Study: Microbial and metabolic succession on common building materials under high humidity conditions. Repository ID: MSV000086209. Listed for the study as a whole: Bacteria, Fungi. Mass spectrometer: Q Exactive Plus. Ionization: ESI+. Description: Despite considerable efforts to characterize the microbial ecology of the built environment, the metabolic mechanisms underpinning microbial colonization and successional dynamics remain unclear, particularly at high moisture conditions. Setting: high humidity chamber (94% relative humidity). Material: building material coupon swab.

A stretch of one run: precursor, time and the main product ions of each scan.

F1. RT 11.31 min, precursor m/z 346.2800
big peaks (30-100%): 75.0266, 117.0730, 286.2187, 304.2292 | mid-size peaks (10-30%): 93.0369, 305.2319 | small peaks (0-10%): 76.0260, 230.2111, 242.2291, 287.2215

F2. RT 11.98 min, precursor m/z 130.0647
big peaks (30-100%): 130.0648 | mid-size peaks (10-30%): 89.0598 | small peaks (0-10%): 78.8832, 84.0814, 105.9645

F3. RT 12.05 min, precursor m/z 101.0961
big peaks (30-100%): 59.0610 | mid-size peaks (10-30%): 58.0658, 74.0969 | small peaks (0-10%): 70.9552

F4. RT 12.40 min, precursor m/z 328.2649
big peaks (30-100%): 75.0266, 93.0369 | mid-size peaks (10-30%): 117.0730, 304.2288 | small peaks (0-10%): 57.0705, 81.0702, 83.0860, 95.0859, 97.1013, 98.9843, 286.2193

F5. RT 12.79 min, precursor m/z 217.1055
big peaks (30-100%): 155.0701, 217.1044 | mid-size peaks (10-30%): 111.0436, 173.0809 | small peaks (0-10%): 155.1843

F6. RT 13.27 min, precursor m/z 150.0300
big peaks (30-100%): 73.0654, 150.0265 | mid-size peaks (10-30%): 59.0497 | small peaks (0-10%): 113.9322, 122.0316

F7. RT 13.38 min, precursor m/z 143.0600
big peaks (30-100%): 69.0453, 143.0632 | mid-size peaks (10-30%): 75.0265 | small peaks (0-10%): 78.9591, 87.1076

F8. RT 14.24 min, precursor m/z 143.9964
big peaks (30-100%): 70.0131, 79.0183, 88.0235 | mid-size peaks (10-30%): 56.9655, 84.9601 | small peaks (0-10%): 61.0079, 80.0162, 81.0146, 97.0287, 100.1121, 102.9703, 103.9557, 121.9659

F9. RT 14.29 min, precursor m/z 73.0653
big peaks (30-100%): 73.0652 | mid-size peaks (10-30%): 52.1224, 56.0499, 63.9963

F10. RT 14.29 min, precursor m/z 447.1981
big peaks (30-100%): 214.9168, 232.9268 | mid-size peaks (10-30%): 115.9642, 213.9317, 250.9370, 341.2362 | small peaks (0-10%): 112.0213, 140.0329, 186.9245, 243.8497, 261.2470, 394.9476, 438.8573

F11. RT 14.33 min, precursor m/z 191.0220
big peaks (30-100%): 149.0231 | mid-size peaks (10-30%): 59.0499, 105.9629, 150.0265 | small peaks (0-10%): 84.9601, 110.0089, 119.0492, 123.9725, 125.9641, 126.9718, 128.0193, 137.9637, 149.9527, 154.9664, 155.9743, 163.0276, 172.9774

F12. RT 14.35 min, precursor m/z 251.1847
big peaks (30-100%): 59.0498, 149.0229 | mid-size peaks (10-30%): 101.0597, 210.9498, 228.9230 | small peaks (0-10%): 84.9600, 98.9842, 113.9632, 116.0900, 120.0571, 130.0074, 137.9635, 155.9739, 194.9408, 200.9287, 209.9409, 210.9113, 232.9276

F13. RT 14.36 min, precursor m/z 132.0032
big peaks (30-100%): 72.9376, 88.0046, 89.0023, 97.0097, 113.9637, 115.9640, 117.9595 | mid-size peaks (10-30%): 90.9480, 98.0075 | small peaks (0-10%): 60.0450, 73.0654, 74.9383, 78.9992, 79.0182, 98.9616, 100.0147, 106.0150, 116.9727

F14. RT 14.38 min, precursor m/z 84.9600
big peaks (30-100%): 56.9653, 57.0340, 58.0599, 67.0171, 67.0547, 69.0341, 79.9896, 84.9599

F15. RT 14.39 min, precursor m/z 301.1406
big peaks (30-100%): 208.8825, 219.8966, 236.8774, 237.9074, 301.1409 | mid-size peaks (10-30%): 206.8872, 218.8673, 236.9209, 254.8880 | small peaks (0-10%): 84.9603, 86.0969, 113.9630, 218.9104, 224.8980, 226.8949, 236.9506, 237.8827, 255.9185

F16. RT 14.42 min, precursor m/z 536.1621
big peaks (30-100%): 149.0442, 281.0506, 299.0605 | mid-size peaks (10-30%): 73.0474, 167.0550, 359.0253 | small peaks (0-10%): 61.9585, 67.9415, 162.1071, 184.8165, 344.9755, 351.3843, 483.5251

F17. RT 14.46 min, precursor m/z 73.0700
big peaks (30-100%): 51.4935, 55.0549, 56.0501, 57.0342, 59.2142, 60.3149

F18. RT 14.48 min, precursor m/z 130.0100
big peaks (30-100%): 87.0044, 113.9637 | small peaks (0-10%): 69.0704, 70.9424, 72.9377, 77.9991, 78.9973, 84.0448, 86.0068, 88.0046, 88.0761, 89.0600, 96.0095, 97.0090, 111.9685, 112.9668, 115.9641

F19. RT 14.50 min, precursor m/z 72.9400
big peaks (30-100%): 53.4087, 55.0548, 56.0501, 59.7988

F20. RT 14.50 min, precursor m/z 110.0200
big peaks (30-100%): 87.0043 | mid-size peaks (10-30%): 72.9376, 96.0095 | small peaks (0-10%): 56.9655, 70.0131, 77.9992, 79.0183, 88.0045, 88.0234, 90.9480, 97.0098

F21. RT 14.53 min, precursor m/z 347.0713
big peaks (30-100%): 75.0265, 113.9636, 304.2298 | mid-size peaks (10-30%): 93.0370, 117.0729, 255.8807, 286.2196 | small peaks (0-10%): 98.9845, 131.9745, 193.9205, 199.8696, 211.9307, 237.8691, 253.8803, 264.8715, 283.8757, 305.2302, 307.0487

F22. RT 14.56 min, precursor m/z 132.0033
big peaks (30-100%): 72.9376, 88.0045, 113.9636, 115.9639 | mid-size peaks (10-30%): 89.0022, 90.9479, 97.0097, 117.9594 | small peaks (0-10%): 73.0652, 78.9993, 98.0074, 98.9614, 114.9661, 116.9724

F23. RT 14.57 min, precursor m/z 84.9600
big peaks (30-100%): 56.9654, 72.9191, 84.9601 | mid-size peaks (10-30%): 67.0169, 67.0545

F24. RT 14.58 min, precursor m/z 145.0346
big peaks (30-100%): 104.0086, 122.0189 | mid-size peaks (10-30%): 103.9557, 121.9660, 126.9716 | small peaks (0-10%): 62.9296, 67.9354, 69.0340, 71.0495, 78.9972, 84.9600, 85.0288, 85.9458, 97.0078, 99.0441, 100.1120

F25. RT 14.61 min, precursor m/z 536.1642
big peaks (30-100%): 281.0500, 299.0605 | mid-size peaks (10-30%): 73.0471, 149.0446, 344.9746, 497.3965 | small peaks (0-10%): 54.9942, 239.0930, 320.8247, 426.6939, 435.7035

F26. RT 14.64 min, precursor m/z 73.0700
big peaks (30-100%): 56.0501, 57.7850, 67.5897

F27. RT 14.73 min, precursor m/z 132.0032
big peaks (30-100%): 72.9377, 113.9637 | mid-size peaks (10-30%): 88.0046, 90.9480, 97.0098, 115.9641 | small peaks (0-10%): 60.0450, 73.0652, 89.0023, 98.0073, 117.9594

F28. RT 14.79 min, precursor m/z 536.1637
big peaks (30-100%): 149.0447, 281.0506, 299.0603, 344.9738 | mid-size peaks (10-30%): 73.0472, 167.0555, 471.3505 | small peaks (0-10%): 69.9012, 129.1012, 164.1633

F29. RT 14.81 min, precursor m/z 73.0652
big peaks (30-100%): 73.0653 | mid-size peaks (10-30%): 68.5753

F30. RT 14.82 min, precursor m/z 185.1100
big peaks (30-100%): 84.9600, 117.9796, 125.9861 | mid-size peaks (10-30%): 99.9693, 143.0631, 143.9585 | small peaks (0-10%): 69.0453, 75.0266, 98.9616, 102.9704, 107.0856, 114.9563, 115.9638, 116.9719, 139.9877, 143.9964, 161.9691, 167.1002

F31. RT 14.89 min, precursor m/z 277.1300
big peaks (30-100%): 157.0491 | mid-size peaks (10-30%): 115.0388, 129.0182, 253.8798 | small peaks (0-10%): 105.0184, 114.0912, 133.0494, 139.0021, 158.0527, 197.8910, 213.9225, 223.8693, 235.8689

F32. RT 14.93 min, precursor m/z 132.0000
big peaks (30-100%): 72.9376, 113.9636 | mid-size peaks (10-30%): 88.0046, 90.9479, 115.9640 | small peaks (0-10%): 60.0451, 73.0651, 86.0603, 89.0022, 97.0097, 98.0072, 117.9594

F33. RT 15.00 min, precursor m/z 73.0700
big peaks (30-100%): 51.6474, 55.0549, 56.0502, 57.3897

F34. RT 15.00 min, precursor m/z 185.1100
big peaks (30-100%): 84.9601, 117.9797 | mid-size peaks (10-30%): 99.9694, 115.9640, 125.9861, 143.9585 | small peaks (0-10%): 69.0451, 75.0264, 98.9617, 102.9708, 107.0858, 114.9561, 116.9720, 143.0635, 143.9964, 149.1324, 161.9690, 167.1001
